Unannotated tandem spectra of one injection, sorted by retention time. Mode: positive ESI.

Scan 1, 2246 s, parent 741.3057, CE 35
# ProductMz|Relative intensity
217.158|99
218.169|31
345.336|24
346.291|10
453.273|38
472.297|12
489.144|57
490.101|100
724.174|39
725.190|17

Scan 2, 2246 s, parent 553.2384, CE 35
# ProductMz|Relative intensity
217.030|100
218.153|97
392.291|7
439.374|6
486.759|6
501.036|9
518.169|40
522.390|6
536.226|79
544.542|8

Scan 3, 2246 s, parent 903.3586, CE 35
# ProductMz|Relative intensity
309.194|25
453.134|54
471.208|100
489.228|84
507.283|29
615.434|33
651.316|33
741.225|40
884.938|90
888.305|63

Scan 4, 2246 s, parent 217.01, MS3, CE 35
# ProductMz|Relative intensity
144.107|100
170.959|10
173.075|25
188.300|8
200.034|7

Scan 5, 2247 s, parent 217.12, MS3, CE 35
# ProductMz|Relative intensity
144.077|100
171.105|45
173.042|17
187.961|10

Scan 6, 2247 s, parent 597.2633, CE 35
# ProductMz|Relative intensity
217.155|100
578.757|11

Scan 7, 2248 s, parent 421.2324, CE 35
# ProductMz|Relative intensity
144.068|6
217.141|100
384.978|6
403.341|5

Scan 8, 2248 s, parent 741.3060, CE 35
# ProductMz|Relative intensity
217.058|70
218.169|51
327.314|27
489.234|53
490.124|100
507.082|15
651.844|27
706.582|28
723.072|43
723.962|21

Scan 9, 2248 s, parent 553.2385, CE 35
# ProductMz|Relative intensity
217.044|76
218.144|100
390.718|9
482.361|7
510.471|7
518.292|20
519.082|6
536.091|38
537.280|6
546.381|7

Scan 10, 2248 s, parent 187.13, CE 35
# ProductMz|Relative intensity
80.949|4
123.079|5
138.988|11
151.057|49
157.007|85
169.068|100

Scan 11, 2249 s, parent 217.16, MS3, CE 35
# ProductMz|Relative intensity
144.131|100
171.016|16
173.131|16
200.151|8

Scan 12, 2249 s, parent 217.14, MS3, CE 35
# ProductMz|Relative intensity
131.925|8
144.102|100
170.944|19
173.003|25
188.249|6

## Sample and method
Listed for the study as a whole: food metagenome, blank sample
Instrument: LTQ-FT (Thermo Fisher Scientific)
Sample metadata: organism: food metagenome; food: Honey
Study: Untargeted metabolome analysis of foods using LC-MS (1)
